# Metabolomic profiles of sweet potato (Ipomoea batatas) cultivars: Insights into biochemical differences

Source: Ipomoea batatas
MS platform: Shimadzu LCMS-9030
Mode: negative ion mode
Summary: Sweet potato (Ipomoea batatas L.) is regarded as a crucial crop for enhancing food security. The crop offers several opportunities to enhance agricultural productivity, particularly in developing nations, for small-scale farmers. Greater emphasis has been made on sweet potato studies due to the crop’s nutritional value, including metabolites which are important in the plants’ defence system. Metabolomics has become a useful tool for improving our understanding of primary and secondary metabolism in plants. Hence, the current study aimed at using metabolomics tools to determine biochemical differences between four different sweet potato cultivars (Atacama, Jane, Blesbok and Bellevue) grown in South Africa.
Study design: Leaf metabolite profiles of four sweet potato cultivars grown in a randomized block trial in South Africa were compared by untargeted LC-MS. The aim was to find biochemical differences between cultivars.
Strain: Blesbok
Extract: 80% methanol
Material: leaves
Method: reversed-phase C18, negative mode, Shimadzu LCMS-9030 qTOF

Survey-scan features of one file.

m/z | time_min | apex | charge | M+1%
808.4321 | 6.38 | 1.1e3 | - | -
395.2448 | 6.38 | 1.0e3 | - | -
718.2474 | 6.38 | 8.6e2 | - | -
675.5286 | 6.39 | 3.0e3 | - | -
722.6210 | 6.39 | 2.2e3 | - | -
808.4714 | 6.39 | 1.6e3 | - | -
723.5337 | 6.39 | 3.2e3 | 1 | 46
563.2542 | 6.39 | 1.8e3 | - | -
447.2752 | 6.39 | 1.3e3 | - | -
721.6378 | 6.39 | 1.2e3 | - | -
723.9757 | 6.39 | 1.0e3 | 1 | 58
397.0485 | 6.39 | 9.2e2 | - | -
717.2435 | 6.40 | 1.1e3 | - | -
861.2854 | 6.40 | 1.1e3 | - | -
591.2594 | 6.40 | 1.0e3 | - | -
676.5110 | 6.40 | 1.0e3 | - | -
722.1301 | 6.40 | 2.1e3 | - | -
805.1698 | 6.41 | 2.1e3 | - | -
675.4962 | 6.41 | 1.8e3 | - | -
722.0108 | 6.41 | 8.6e2 | - | -
723.5104 | 6.41 | 1.7e3 | - | -
722.5943 | 6.41 | 1.7e3 | - | -
577.2564 | 6.41 | 1.2e3 | - | -
818.1923 | 6.41 | 8.3e2 | - | -
721.6644 | 6.41 | 2.1e3 | - | -
803.1891 | 6.41 | 1.2e3 | - | -
722.6696 | 6.42 | 1.7e3 | - | -
833.1632 | 6.42 | 1.7e3 | 1 | 76
806.1717 | 6.42 | 1.6e3 | 1 | 62
724.1041 | 6.42 | 1.2e3 | - | -
725.2073 | 6.42 | 1.7e3 | - | -
711.4960 | 6.42 | 1.9e3 | - | -
817.1895 | 6.42 | 1.5e3 | - | -
675.5268 | 6.42 | 1.3e3 | - | -
722.6364 | 6.42 | 1.2e3 | - | -
627.2133 | 6.42 | 9.0e2 | - | -
574.1892 | 6.42 | 8.6e2 | - | -
723.3171 | 6.43 | 1.3e3 | - | -
721.9253 | 6.43 | 1.1e3 | 3 | 128
439.2711 | 6.43 | 1.0e3 | - | -
722.2852 | 6.43 | 9.4e2 | - | -
551.2538 | 6.44 | 1.2e3 | - | -
391.2604 | 6.44 | 8.5e2 | - | -
722.1743 | 6.44 | 1.3e3 | - | -
801.2260 | 6.44 | 1.2e3 | - | -
723.2526 | 6.44 | 8.3e2 | - | -
312.2053 | 6.44 | 3.2e3 | 1 | 17
698.3706 | 6.44 | 1.1e3 | - | -
337.1433 | 6.45 | 3.0e3 | - | -
339.1399 | 6.45 | 1.4e3 | - | -
405.2758 | 6.45 | 9.4e2 | - | -
339.1417 | 6.45 | 1.6e3 | - | -
721.6287 | 6.45 | 9.3e2 | - | -
301.1664 | 6.46 | 2.0e3 | - | -
338.1461 | 6.46 | 9.9e2 | - | -
560.0262 | 6.47 | 2.2e3 | - | -
559.5628 | 6.47 | 1.6e3 | - | -
560.1247 | 6.47 | 9.1e2 | - | -
562.1137 | 6.47 | 1.2e3 | - | -
559.7248 | 6.48 | 2.5e3 | 3 | 122
561.4837 | 6.48 | 2.3e3 | - | -
561.4287 | 6.48 | 2.0e3 | 2 | 58
562.0975 | 6.48 | 1.4e3 | - | -
561.8455 | 6.48 | 1.4e3 | - | -
561.0696 | 6.48 | 2.5e3 | 3 | 89
561.2578 | 6.48 | 1.5e3 | - | -
561.5829 | 6.48 | 1.5e3 | - | -
561.2082 | 6.48 | 1.4e3 | - | -
561.7807 | 6.48 | 9.8e2 | - | -
267.1477 | 6.48 | 8.5e2 | - | -
561.1065 | 6.49 | 2.1e3 | - | -
560.6130 | 6.49 | 1.9e3 | - | -
721.5220 | 6.49 | 1.9e3 | - | -
561.9765 | 6.49 | 1.6e3 | - | -
551.4377 | 6.49 | 1.3e3 | - | -
561.8744 | 6.49 | 1.2e3 | 1 | 59
561.8135 | 6.49 | 1.3e3 | - | -
560.2469 | 6.49 | 3.0e3 | 3 | 83
560.7227 | 6.49 | 2.8e3 | - | -
503.2979 | 6.49 | 2.4e3 | 1 | 24
562.0372 | 6.49 | 1.4e3 | - | -
550.4076 | 6.49 | 1.1e3 | - | -
604.3436 | 6.49 | 9.6e2 | - | -
562.2298 | 6.49 | 9.0e2 | - | -
560.2787 | 6.50 | 2.8e3 | 2 | 73
559.5291 | 6.50 | 2.8e3 | - | -
560.7541 | 6.50 | 2.5e3 | - | -
560.2252 | 6.50 | 2.4e3 | 3 | 93
561.8966 | 6.50 | 2.2e3 | 2 | 36
562.0688 | 6.50 | 1.9e3 | 1 | 40
721.5085 | 6.50 | 1.7e3 | - | -
551.4060 | 6.50 | 1.6e3 | - | -
562.0065 | 6.50 | 1.5e3 | - | -
560.3983 | 6.50 | 1.4e3 | - | -
253.0933 | 6.50 | 1.2e3 | - | -
560.8716 | 6.50 | 2.9e3 | - | -
560.9212 | 6.50 | 2.9e3 | - | -
560.9508 | 6.50 | 2.5e3 | 1 | 59
625.2995 | 6.50 | 1.1e3 | - | -
562.5512 | 6.50 | 1.0e3 | - | -
556.8168 | 6.50 | 9.6e2 | - | -
563.0146 | 6.50 | 8.9e2 | - | -
560.8100 | 6.51 | 2.9e3 | - | -
559.8740 | 6.51 | 2.8e3 | - | -
559.7435 | 6.51 | 1.9e3 | - | -
277.1542 | 6.51 | 1.7e3 | - | -
561.5183 | 6.51 | 1.6e3 | - | -
596.2310 | 6.51 | 1.5e3 | - | -
560.6940 | 6.51 | 1.2e3 | 2 | 77
562.9839 | 6.51 | 9.0e2 | - | -
560.6422 | 6.51 | 2.5e3 | 2 | 86
603.3397 | 6.51 | 2.1e3 | - | -
779.4663 | 6.51 | 1.9e3 | - | -
407.2640 | 6.51 | 1.8e3 | - | -
560.6686 | 6.51 | 1.5e3 | 2 | 84
563.2622 | 6.51 | 1.3e3 | - | -
561.0355 | 6.51 | 2.9e3 | - | -
497.2531 | 6.51 | 1.5e3 | - | -
561.5512 | 6.51 | 1.4e3 | - | -
560.1948 | 6.52 | 2.8e3 | 3 | 108
562.4287 | 6.52 | 1.6e3 | 1 | 54
661.2388 | 6.52 | 8.5e2 | - | -
562.5000 | 6.52 | 1.3e3 | - | -
553.2885 | 6.52 | 2.2e3 | - | -
549.4043 | 6.52 | 1.4e3 | - | -
612.2290 | 6.52 | 8.4e2 | - | -
563.8913 | 6.52 | 8.3e2 | - | -
561.2241 | 6.53 | 1.5e3 | - | -
562.9131 | 6.53 | 1.1e3 | - | -
475.2667 | 6.53 | 3.1e3 | 1 | 23
559.8995 | 6.53 | 2.9e3 | - | -
738.2280 | 6.53 | 2.2e3 | - | -
559.9691 | 6.53 | 2.1e3 | - | -
561.4289 | 6.53 | 2.0e3 | - | -
550.4451 | 6.53 | 1.2e3 | - | -
560.0845 | 6.54 | 2.5e3 | 3 | 78
559.6648 | 6.54 | 2.2e3 | - | -
554.2878 | 6.54 | 1.2e3 | - | -
513.4309 | 6.54 | 1.2e3 | - | -
781.3402 | 6.54 | 1.1e3 | - | -
551.4342 | 6.54 | 1.1e3 | - | -
561.7263 | 6.54 | 9.3e2 | - | -
679.3830 | 6.55 | 1.3e3 | - | -
397.1360 | 6.55 | 1.3e3 | - | -
678.2055 | 6.55 | 8.4e2 | - | -
724.5690 | 6.55 | 1.1e3 | - | -
779.3028 | 6.55 | 1.1e3 | - | -
542.2513 | 6.55 | 1.1e3 | - | -
577.2589 | 6.55 | 9.1e2 | - | -
773.3697 | 6.55 | 2.0e3 | - | -
559.5869 | 6.55 | 1.7e3 | - | -
776.3558 | 6.55 | 1.1e3 | - | -
634.2470 | 6.56 | 2.6e3 | 1 | 47
560.0374 | 6.56 | 1.2e3 | - | -
777.3008 | 6.56 | 1.2e3 | - | -
679.2021 | 6.56 | 9.0e2 | - | -
775.3537 | 6.56 | 3.0e3 | - | -
564.3229 | 6.56 | 2.2e3 | - | -
630.3039 | 6.56 | 2.1e3 | - | -
739.2247 | 6.56 | 1.3e3 | - | -
591.2591 | 6.57 | 8.3e2 | - | -
297.2437 | 6.57 | 2.8e3 | 1 | 22
726.3912 | 6.58 | 2.2e3 | - | -
724.5453 | 6.58 | 2.1e3 | - | -
535.3130 | 6.58 | 2.0e3 | 1 | 34
648.2630 | 6.58 | 1.5e3 | - | -
560.5757 | 6.58 | 1.3e3 | - | -
724.5249 | 6.59 | 2.1e3 | - | -
614.2880 | 6.59 | 9.6e2 | - | -
559.7601 | 6.60 | 1.0e3 | - | -
560.0369 | 6.60 | 2.0e3 | - | -
559.6433 | 6.60 | 1.7e3 | - | -
539.2542 | 6.60 | 9.9e2 | - | -
724.5378 | 6.60 | 1.0e3 | - | -
519.2568 | 6.61 | 3.2e3 | - | -
560.5732 | 6.61 | 1.0e3 | - | -
561.1965 | 6.61 | 9.6e2 | - | -
562.5436 | 6.61 | 9.7e2 | - | -
608.2274 | 6.61 | 9.0e2 | - | -
560.9764 | 6.61 | 2.1e3 | - | -
560.4211 | 6.61 | 2.0e3 | - | -
562.3979 | 6.61 | 8.9e2 | - | -
560.2256 | 6.62 | 2.0e3 | - | -
627.3013 | 6.62 | 1.6e3 | 1 | 45
559.9853 | 6.62 | 1.6e3 | - | -
632.2469 | 6.62 | 1.4e3 | 1 | 48
540.2377 | 6.62 | 9.0e2 | - | -
559.4404 | 6.62 | 3.2e3 | - | -
560.8934 | 6.62 | 3.0e3 | - | -
559.5252 | 6.62 | 2.5e3 | - | -
559.5591 | 6.62 | 2.3e3 | 3 | 76
559.6929 | 6.62 | 2.2e3 | - | -
560.1663 | 6.62 | 2.0e3 | 3 | 70
559.8124 | 6.62 | 2.0e3 | - | -
560.6127 | 6.62 | 1.5e3 | - | -
559.2377 | 6.62 | 1.3e3 | 2 | 103
559.7601 | 6.62 | 1.1e3 | - | -
559.9519 | 6.63 | 1.8e3 | - | -
527.2542 | 6.63 | 1.3e3 | - | -
112.9853 | 6.63 | 8.6e2 | - | -
